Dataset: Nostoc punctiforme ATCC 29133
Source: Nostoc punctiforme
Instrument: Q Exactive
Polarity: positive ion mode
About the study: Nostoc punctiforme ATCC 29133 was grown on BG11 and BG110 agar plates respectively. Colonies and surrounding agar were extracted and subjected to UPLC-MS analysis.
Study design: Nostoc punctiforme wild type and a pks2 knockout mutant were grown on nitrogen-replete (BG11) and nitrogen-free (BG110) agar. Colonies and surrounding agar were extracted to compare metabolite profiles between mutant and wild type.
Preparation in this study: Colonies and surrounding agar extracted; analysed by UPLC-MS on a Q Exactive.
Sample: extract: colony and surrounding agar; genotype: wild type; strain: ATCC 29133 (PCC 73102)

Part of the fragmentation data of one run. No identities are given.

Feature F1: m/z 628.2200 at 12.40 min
pico 92.039 intens. 3
pico 107.967 intens. 3
pico 136.075 intens. 1
pico 156.138 intens. 5
pico 184.132 intens. 2
pico 267.170 intens. 1
pico 288.921 intens. 3
pico 371.657 intens. 5
pico 414.094 intens. 6
pico 420.166 intens. 4
pico 432.107 intens. 8
pico 450.169 intens. 1
pico 458.674 intens. 100
pico 459.175 intens. 51
pico 459.678 intens. 21
pico 460.177 intens. 4
pico 460.675 intens. 3
pico 471.661 intens. 6
pico 472.164 intens. 1
pico 472.669 intens. 1
pico 503.251 intens. 9
pico 504.254 intens. 3
pico 546.256 intens. 4
pico 546.756 intens. 4
pico 547.255 intens. 1
pico 550.222 intens. 4
pico 556.220 intens. 6
pico 556.721 intens. 4
pico 565.229 intens. 98
pico 565.731 intens. 67
pico 566.233 intens. 31
pico 566.736 intens. 14
pico 567.237 intens. 4
pico 568.230 intens. 1
pico 601.222 intens. 1
pico 626.306 intens. 5

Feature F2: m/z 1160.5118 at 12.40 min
pico 436.077 intens. 18
pico 454.088 intens. 14
pico 477.101 intens. 2
pico 487.287 intens. 21
pico 488.290 intens. 6
pico 503.250 intens. 16
pico 504.254 intens. 3
pico 513.269 intens. 11
pico 514.268 intens. 3
pico 525.233 intens. 9
pico 585.263 intens. 13
pico 586.261 intens. 3
pico 601.225 intens. 7
pico 605.219 intens. 3
pico 607.246 intens. 5
pico 631.199 intens. 2
pico 649.186 intens. 9
pico 716.360 intens. 9
pico 717.365 intens. 2
pico 726.344 intens. 9
pico 727.349 intens. 5
pico 738.343 intens. 7
pico 739.345 intens. 3
pico 823.358 intens. 4
pico 863.981 intens. 2
pico 900.374 intens. 6
pico 901.381 intens. 3
pico 1056.790 intens. 2
pico 1075.537 intens. 100
pico 1076.316 intens. 3
pico 1076.542 intens. 69
pico 1077.552 intens. 3
pico 1091.493 intens. 4
pico 1095.477 intens. 2
pico 1113.472 intens. 10
pico 1114.489 intens. 9

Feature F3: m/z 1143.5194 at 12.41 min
pico 81.909 intens. 4
pico 346.022 intens. 4
pico 346.078 intens. 3
pico 487.286 intens. 71
pico 488.290 intens. 17
pico 497.265 intens. 16
pico 513.267 intens. 30
pico 607.152 intens. 6
pico 607.243 intens. 100
pico 608.247 intens. 27
pico 611.672 intens. 4
pico 633.222 intens. 74
pico 634.222 intens. 23
pico 679.261 intens. 5
pico 700.390 intens. 17
pico 730.229 intens. 4
pico 874.853 intens. 4
pico 1075.528 intens. 8
pico 1076.549 intens. 6
pico 1097.513 intens. 8
pico 1098.517 intens. 5

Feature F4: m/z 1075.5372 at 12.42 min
pico 233.885 intens. 1
pico 370.716 intens. 1
pico 435.711 intens. 1
pico 513.266 intens. 33
pico 514.268 intens. 8
pico 585.262 intens. 28
pico 586.262 intens. 8
pico 617.366 intens. 1
pico 747.053 intens. 1
pico 1075.538 intens. 100

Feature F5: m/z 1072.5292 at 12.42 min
pico 267.169 intens. 9
pico 308.196 intens. 4
pico 336.189 intens. 5
pico 433.241 intens. 5
pico 448.215 intens. 4
pico 451.253 intens. 3
pico 491.284 intens. 10
pico 492.281 intens. 4
pico 546.256 intens. 100
pico 546.757 intens. 50
pico 547.259 intens. 25
pico 547.763 intens. 3
pico 563.274 intens. 7
pico 601.228 intens. 13
pico 602.229 intens. 4
pico 606.351 intens. 5
pico 607.357 intens. 5
pico 744.376 intens. 4
pico 812.405 intens. 5
pico 829.447 intens. 5
pico 830.449 intens. 5
pico 846.252 intens. 4
pico 863.420 intens. 4
pico 864.421 intens. 9
pico 880.452 intens. 14
pico 881.451 intens. 32
pico 882.447 intens. 18
pico 883.460 intens. 5
pico 898.463 intens. 30
pico 899.464 intens. 50
pico 900.468 intens. 17
pico 901.465 intens. 4
pico 938.493 intens. 3
pico 939.511 intens. 3
pico 1037.545 intens. 9
pico 1054.552 intens. 5

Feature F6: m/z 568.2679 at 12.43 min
pico 107.967 intens. 3
pico 130.086 intens. 2
pico 308.196 intens. 2
pico 407.193 intens. 2
pico 408.200 intens. 4
pico 408.702 intens. 3
pico 413.193 intens. 2
pico 422.198 intens. 5
pico 422.700 intens. 3
pico 430.214 intens. 2
pico 447.206 intens. 5
pico 474.728 intens. 3
pico 480.729 intens. 3
pico 489.730 intens. 6
pico 490.235 intens. 3
pico 494.818 intens. 3
pico 497.734 intens. 3
pico 503.727 intens. 3
pico 520.750 intens. 3
pico 544.258 intens. 7
pico 544.758 intens. 5
pico 545.260 intens. 2
pico 546.255 intens. 15
pico 546.757 intens. 14
pico 547.260 intens. 5
pico 550.261 intens. 2
pico 552.256 intens. 11
pico 552.756 intens. 8
pico 553.262 intens. 19
pico 553.762 intens. 12
pico 554.261 intens. 6
pico 559.264 intens. 12
pico 559.764 intens. 7
pico 560.265 intens. 3
pico 560.762 intens. 2
pico 568.269 intens. 100

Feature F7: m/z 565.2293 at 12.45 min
pico 84.081 intens. 3
pico 86.097 intens. 6
pico 89.060 intens. 2
pico 107.967 intens. 3
pico 128.107 intens. 14
pico 130.086 intens. 72
pico 131.090 intens. 5
pico 133.085 intens. 3
pico 136.075 intens. 17
pico 156.101 intens. 13
pico 213.073 intens. 5
pico 308.196 intens. 5
pico 311.257 intens. 11
pico 312.260 intens. 7
pico 313.269 intens. 3
pico 336.189 intens. 3
pico 350.891 intens. 7
pico 392.252 intens. 7
pico 404.849 intens. 7
pico 416.198 intens. 3
pico 429.851 intens. 2
pico 446.858 intens. 3
pico 471.815 intens. 10
pico 473.807 intens. 3
pico 474.725 intens. 8
pico 475.211 intens. 10
pico 478.809 intens. 3
pico 489.825 intens. 8
pico 496.819 intens. 6
pico 497.727 intens. 8
pico 498.228 intens. 3
pico 500.799 intens. 2
pico 537.252 intens. 5
pico 546.255 intens. 100
pico 546.755 intens. 25
pico 563.267 intens. 20

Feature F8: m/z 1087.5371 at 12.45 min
pico 80.059 intens. 4
pico 84.082 intens. 4
pico 91.112 intens. 4
pico 92.039 intens. 20
pico 267.143 intens. 5
pico 267.167 intens. 28
pico 352.256 intens. 6
pico 361.150 intens. 5
pico 420.222 intens. 7
pico 448.217 intens. 30
pico 449.222 intens. 6
pico 585.255 intens. 6
pico 714.375 intens. 6
pico 802.408 intens. 5
pico 1087.535 intens. 100

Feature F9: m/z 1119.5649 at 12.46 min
pico 543.278 intens. 5
pico 599.280 intens. 25
pico 600.282 intens. 8
pico 743.391 intens. 2
pico 749.044 intens. 2
pico 780.165 intens. 3
pico 828.441 intens. 2
pico 1087.533 intens. 11
pico 1088.532 intens. 10
pico 1119.566 intens. 100

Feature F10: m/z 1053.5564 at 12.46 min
pico 84.081 intens. 18
pico 92.039 intens. 14
pico 181.097 intens. 15
pico 209.091 intens. 23
pico 234.111 intens. 13
pico 249.159 intens. 30
pico 267.169 intens. 100
pico 279.133 intens. 12
pico 285.154 intens. 20
pico 296.159 intens. 20
pico 308.195 intens. 41
pico 336.190 intens. 74
pico 340.185 intens. 26
pico 364.184 intens. 31
pico 364.223 intens. 14
pico 382.232 intens. 19
pico 420.223 intens. 32
pico 433.242 intens. 67
pico 434.246 intens. 14
pico 448.217 intens. 51
pico 451.253 intens. 39
pico 491.284 intens. 87
pico 492.287 intens. 20
pico 506.294 intens. 12
pico 534.290 intens. 13
pico 546.249 intens. 19
pico 563.278 intens. 12
pico 606.349 intens. 32
pico 812.401 intens. 13
pico 863.427 intens. 46
pico 864.430 intens. 24
pico 880.449 intens. 47
pico 881.449 intens. 44
pico 882.442 intens. 12
pico 898.461 intens. 40
pico 899.475 intens. 20

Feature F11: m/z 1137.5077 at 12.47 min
pico 80.917 intens. 1
pico 81.874 intens. 1
pico 100.958 intens. 1
pico 129.088 intens. 1
pico 365.850 intens. 2
pico 414.097 intens. 3
pico 432.108 intens. 3
pico 491.254 intens. 2
pico 503.249 intens. 12
pico 584.206 intens. 2
pico 601.227 intens. 100
pico 602.229 intens. 32
pico 610.173 intens. 2
pico 627.205 intens. 49
pico 628.212 intens. 17
pico 867.386 intens. 2
pico 868.379 intens. 2
pico 878.393 intens. 19
pico 879.398 intens. 11
pico 969.138 intens. 2
pico 1091.502 intens. 34
pico 1092.507 intens. 20
pico 1093.495 intens. 2

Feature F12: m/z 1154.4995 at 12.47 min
pico 92.046 intens. 6
pico 250.040 intens. 2
pico 414.096 intens. 3
pico 432.105 intens. 3
pico 503.251 intens. 5
pico 601.226 intens. 100
pico 602.227 intens. 24
pico 610.177 intens. 3
pico 627.204 intens. 55
pico 628.211 intens. 18
pico 716.371 intens. 3
pico 818.647 intens. 3
pico 867.389 intens. 3
pico 878.399 intens. 22
pico 879.391 intens. 11
pico 1091.507 intens. 45
pico 1092.501 intens. 33
pico 1152.585 intens. 8

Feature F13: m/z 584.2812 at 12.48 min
pico 107.967 intens. 13
pico 282.903 intens. 2
pico 311.256 intens. 6
pico 360.880 intens. 5
pico 378.891 intens. 2
pico 408.199 intens. 7
pico 408.703 intens. 6
pico 422.198 intens. 9
pico 424.215 intens. 5
pico 447.205 intens. 2
pico 447.706 intens. 2
pico 452.825 intens. 5
pico 454.827 intens. 11
pico 487.287 intens. 2
pico 489.736 intens. 9
pico 490.233 intens. 5
pico 497.208 intens. 3
pico 511.807 intens. 12
pico 513.264 intens. 4
pico 519.016 intens. 3
pico 544.253 intens. 5
pico 544.757 intens. 3
pico 550.262 intens. 4
pico 550.756 intens. 3
pico 553.265 intens. 14
pico 553.767 intens. 11
pico 554.266 intens. 2
pico 559.263 intens. 16
pico 559.763 intens. 9
pico 560.258 intens. 8
pico 568.269 intens. 100
pico 568.771 intens. 62
pico 569.272 intens. 26
pico 569.769 intens. 6
pico 582.279 intens. 10
pico 584.281 intens. 15

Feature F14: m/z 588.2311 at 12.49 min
pico 92.038 intens. 2
pico 107.967 intens. 7
pico 220.934 intens. 6
pico 282.904 intens. 2
pico 288.921 intens. 6
pico 350.891 intens. 26
pico 412.858 intens. 2
pico 414.094 intens. 7
pico 418.878 intens. 2
pico 420.166 intens. 2
pico 432.106 intens. 8
pico 433.833 intens. 4
pico 449.667 intens. 2
pico 450.168 intens. 2
pico 451.840 intens. 2
pico 458.674 intens. 100
pico 459.175 intens. 50
pico 459.675 intens. 15
pico 460.177 intens. 3
pico 461.824 intens. 5
pico 471.665 intens. 4
pico 472.166 intens. 2
pico 476.814 intens. 2
pico 480.849 intens. 3
pico 496.828 intens. 6
pico 503.250 intens. 12
pico 546.258 intens. 8
pico 546.759 intens. 6
pico 556.222 intens. 4
pico 556.721 intens. 2
pico 565.229 intens. 46
pico 565.731 intens. 30
pico 566.229 intens. 14
pico 566.730 intens. 5
pico 568.270 intens. 5
pico 568.825 intens. 5

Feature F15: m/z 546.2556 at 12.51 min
pico 128.107 intens. 3
pico 181.097 intens. 2
pico 267.168 intens. 5
pico 308.195 intens. 29
pico 309.198 intens. 5
pico 336.190 intens. 10
pico 337.193 intens. 2
pico 358.686 intens. 4
pico 371.693 intens. 3
pico 393.195 intens. 8
pico 393.696 intens. 5
pico 407.193 intens. 17
pico 407.688 intens. 16
pico 408.188 intens. 7
pico 416.197 intens. 10
pico 416.698 intens. 5
pico 434.199 intens. 3
pico 468.708 intens. 2
pico 474.727 intens. 27
pico 475.228 intens. 17
pico 475.728 intens. 4
pico 479.719 intens. 2
pico 488.724 intens. 3
pico 489.220 intens. 3
pico 491.285 intens. 11
pico 492.286 intens. 3
pico 497.729 intens. 24
pico 498.230 intens. 15
pico 498.731 intens. 5
pico 503.253 intens. 2
pico 529.235 intens. 2
pico 537.251 intens. 5
pico 537.746 intens. 9
pico 538.247 intens. 6
pico 538.749 intens. 2
pico 546.256 intens. 100

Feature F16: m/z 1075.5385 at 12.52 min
pico 92.046 intens. 1
pico 513.266 intens. 44
pico 514.270 intens. 8
pico 585.262 intens. 27
pico 586.263 intens. 6
pico 791.393 intens. 1
pico 978.485 intens. 1
pico 1075.539 intens. 100

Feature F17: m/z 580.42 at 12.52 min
pico 91.035 intens. 2
pico 104.108 intens. 2
pico 107.967 intens. 10
pico 184.073 intens. 14
pico 184.169 intens. 2
pico 197.194 intens. 2
pico 236.100 intens. 2
pico 282.905 intens. 3
pico 308.196 intens. 4
pico 345.985 intens. 2
pico 353.268 intens. 2
pico 374.096 intens. 2
pico 421.840 intens. 2
pico 432.847 intens. 2
pico 436.820 intens. 2
pico 466.822 intens. 11
pico 475.213 intens. 6
pico 476.215 intens. 2
pico 480.332 intens. 8
pico 481.333 intens. 2
pico 486.791 intens. 3
pico 487.288 intens. 3
pico 513.266 intens. 9
pico 543.808 intens. 2
pico 557.746 intens. 2
pico 580.419 intens. 100

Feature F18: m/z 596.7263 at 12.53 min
pico 92.039 intens. 2
pico 107.967 intens. 21
pico 282.904 intens. 2
pico 288.920 intens. 4
pico 300.915 intens. 2
pico 362.886 intens. 7
pico 380.894 intens. 2
pico 384.871 intens. 3
pico 414.093 intens. 3
pico 419.833 intens. 3
pico 429.850 intens. 6
pico 432.106 intens. 9
pico 447.863 intens. 3
pico 450.668 intens. 2
pico 452.828 intens. 3
pico 458.674 intens. 100
pico 459.175 intens. 46
pico 459.676 intens. 13
pico 460.182 intens. 5
pico 464.811 intens. 3
pico 465.679 intens. 3
pico 466.821 intens. 2
pico 471.664 intens. 2
pico 496.766 intens. 2
pico 503.251 intens. 12
pico 504.251 intens. 3
pico 504.926 intens. 2
pico 514.811 intens. 3
pico 528.791 intens. 3
pico 529.233 intens. 2
pico 546.255 intens. 7
pico 546.756 intens. 8
pico 565.229 intens. 64
pico 565.730 intens. 44
pico 566.230 intens. 19
pico 566.728 intens. 6

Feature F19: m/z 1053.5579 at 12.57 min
pico 84.081 intens. 19
pico 181.096 intens. 22
pico 209.091 intens. 23
pico 234.112 intens. 13
pico 249.158 intens. 24
pico 267.169 intens. 92
pico 279.133 intens. 14
pico 285.154 intens. 14
pico 296.159 intens. 24
pico 308.195 intens. 39
pico 336.190 intens. 69
pico 340.184 intens. 21
pico 364.184 intens. 39
pico 382.232 intens. 21
pico 420.222 intens. 26
pico 433.243 intens. 77
pico 434.245 intens. 18
pico 448.217 intens. 48
pico 449.275 intens. 15
pico 451.253 intens. 51
pico 491.285 intens. 100
pico 492.288 intens. 25
pico 506.295 intens. 13
pico 534.287 intens. 15
pico 546.259 intens. 14
pico 546.323 intens. 14
pico 563.279 intens. 17
pico 606.348 intens. 38
pico 811.397 intens. 12
pico 812.402 intens. 16
pico 863.428 intens. 45
pico 864.427 intens. 22
pico 880.453 intens. 60
pico 881.448 intens. 48
pico 898.463 intens. 54
pico 899.466 intens. 29

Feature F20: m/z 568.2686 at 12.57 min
pico 107.967 intens. 6
pico 399.196 intens. 8
pico 408.200 intens. 6
pico 413.192 intens. 15
pico 413.691 intens. 8
pico 422.197 intens. 12
pico 422.699 intens. 5
pico 429.205 intens. 5
pico 480.727 intens. 25
pico 481.228 intens. 13
pico 481.726 intens. 5
pico 494.816 intens. 6
pico 496.739 intens. 9
pico 497.239 intens. 5
pico 503.729 intens. 24
pico 504.230 intens. 13
pico 504.733 intens. 5
pico 519.741 intens. 5
pico 543.250 intens. 7
pico 543.750 intens. 8
pico 544.252 intens. 12
pico 544.754 intens. 6
pico 545.261 intens. 5
pico 546.255 intens. 14
pico 546.758 intens. 10
pico 547.257 intens. 6
pico 552.256 intens. 100
pico 552.757 intens. 66
pico 553.260 intens. 39
pico 553.762 intens. 16
pico 554.267 intens. 10
pico 559.263 intens. 11
pico 559.764 intens. 10
pico 560.269 intens. 9
pico 560.769 intens. 5
pico 568.269 intens. 94

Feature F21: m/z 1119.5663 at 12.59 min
pico 92.039 intens. 9
pico 145.082 intens. 3
pico 258.296 intens. 3
pico 259.987 intens. 3
pico 276.901 intens. 2
pico 543.281 intens. 4
pico 599.276 intens. 6
pico 1087.544 intens. 22
pico 1088.535 intens. 6
pico 1119.563 intens. 100

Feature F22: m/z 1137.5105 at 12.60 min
pico 108.031 intens. 3
pico 414.097 intens. 3
pico 491.251 intens. 4
pico 503.254 intens. 7
pico 549.494 intens. 3
pico 601.227 intens. 100
pico 602.230 intens. 25
pico 627.115 intens. 3
pico 627.207 intens. 51
pico 628.214 intens. 19
pico 878.387 intens. 20
pico 879.389 intens. 11
pico 1091.508 intens. 32
pico 1092.500 intens. 19

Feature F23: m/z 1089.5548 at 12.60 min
pico 76.051 intens. 1
pico 139.114 intens. 2
pico 245.939 intens. 2
pico 497.872 intens. 2
pico 513.271 intens. 9
pico 527.282 intens. 26
pico 528.091 intens. 2
pico 528.285 intens. 3
pico 585.263 intens. 19
pico 586.264 intens. 7
pico 599.278 intens. 9
pico 601.232 intens. 3
pico 633.452 intens. 3
pico 1089.554 intens. 100

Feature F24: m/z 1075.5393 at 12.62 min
pico 86.080 intens. 1
pico 168.808 intens. 1
pico 513.266 intens. 40
pico 513.340 intens. 1
pico 514.270 intens. 9
pico 585.262 intens. 29
pico 586.264 intens. 7
pico 1075.539 intens. 100

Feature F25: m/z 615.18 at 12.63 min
pico 107.967 intens. 22
pico 171.121 intens. 2
pico 220.935 intens. 3
pico 350.891 intens. 4
pico 358.067 intens. 2
pico 465.686 intens. 3
pico 483.811 intens. 4
pico 500.800 intens. 4
pico 613.336 intens. 18
pico 615.177 intens. 100

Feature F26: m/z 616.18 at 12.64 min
pico 57.087 intens. 7
pico 90.977 intens. 11
pico 104.928 intens. 9
pico 107.967 intens. 59
pico 168.857 intens. 11
pico 215.817 intens. 10
pico 220.934 intens. 17
pico 288.923 intens. 12
pico 350.890 intens. 52
pico 362.884 intens. 23
pico 430.870 intens. 10
pico 465.681 intens. 14
pico 500.802 intens. 11
pico 518.803 intens. 11
pico 614.335 intens. 15
pico 616.181 intens. 100

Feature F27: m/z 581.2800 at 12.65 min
pico 83.058 intens. 2
pico 107.967 intens. 10
pico 184.073 intens. 3
pico 186.779 intens. 3
pico 282.904 intens. 3
pico 328.751 intens. 2
pico 358.027 intens. 3
pico 390.963 intens. 3
pico 421.838 intens. 3
pico 466.823 intens. 16
pico 475.210 intens. 9
pico 488.806 intens. 4
pico 492.812 intens. 3
pico 505.569 intens. 3
pico 581.275 intens. 100

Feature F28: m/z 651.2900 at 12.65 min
pico 86.097 intens. 4
pico 107.967 intens. 11
pico 155.010 intens. 11
pico 291.002 intens. 3
pico 325.272 intens. 100
pico 326.276 intens. 29
pico 335.120 intens. 3
pico 349.390 intens. 3
pico 350.892 intens. 4
pico 412.861 intens. 3
pico 458.672 intens. 3
pico 467.904 intens. 3
pico 521.004 intens. 3

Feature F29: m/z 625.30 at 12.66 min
pico 91.993 intens. 1
pico 101.098 intens. 1
pico 107.967 intens. 12
pico 220.934 intens. 2
pico 282.904 intens. 4
pico 299.258 intens. 3
pico 350.891 intens. 8
pico 412.859 intens. 3
pico 427.850 intens. 2
pico 429.849 intens. 2
pico 430.873 intens. 2
pico 465.680 intens. 20
pico 466.181 intens. 2
pico 466.831 intens. 2
pico 505.791 intens. 2
pico 550.769 intens. 3
pico 551.787 intens. 2
pico 552.775 intens. 2
pico 560.762 intens. 2
pico 572.236 intens. 24
pico 572.742 intens. 3
pico 625.301 intens. 100

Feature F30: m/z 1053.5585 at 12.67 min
pico 84.081 intens. 19
pico 92.040 intens. 16
pico 181.096 intens. 20
pico 209.091 intens. 12
pico 234.112 intens. 10
pico 249.159 intens. 28
pico 267.169 intens. 100
pico 285.154 intens. 20
pico 296.159 intens. 20
pico 308.196 intens. 42
pico 336.190 intens. 77
pico 340.184 intens. 10
pico 364.184 intens. 37
pico 364.224 intens. 9
pico 382.231 intens. 25
pico 420.223 intens. 32
pico 433.243 intens. 73
pico 434.243 intens. 10
pico 448.217 intens. 45
pico 449.220 intens. 10
pico 449.276 intens. 19
pico 451.252 intens. 48
pico 491.284 intens. 74
pico 492.286 intens. 26
pico 534.290 intens. 21
pico 546.252 intens. 20
pico 604.365 intens. 12
pico 606.353 intens. 38
pico 714.378 intens. 11
pico 811.387 intens. 18
pico 863.427 intens. 49
pico 864.429 intens. 23
pico 880.447 intens. 50
pico 881.449 intens. 48
pico 898.466 intens. 39
pico 899.464 intens. 24
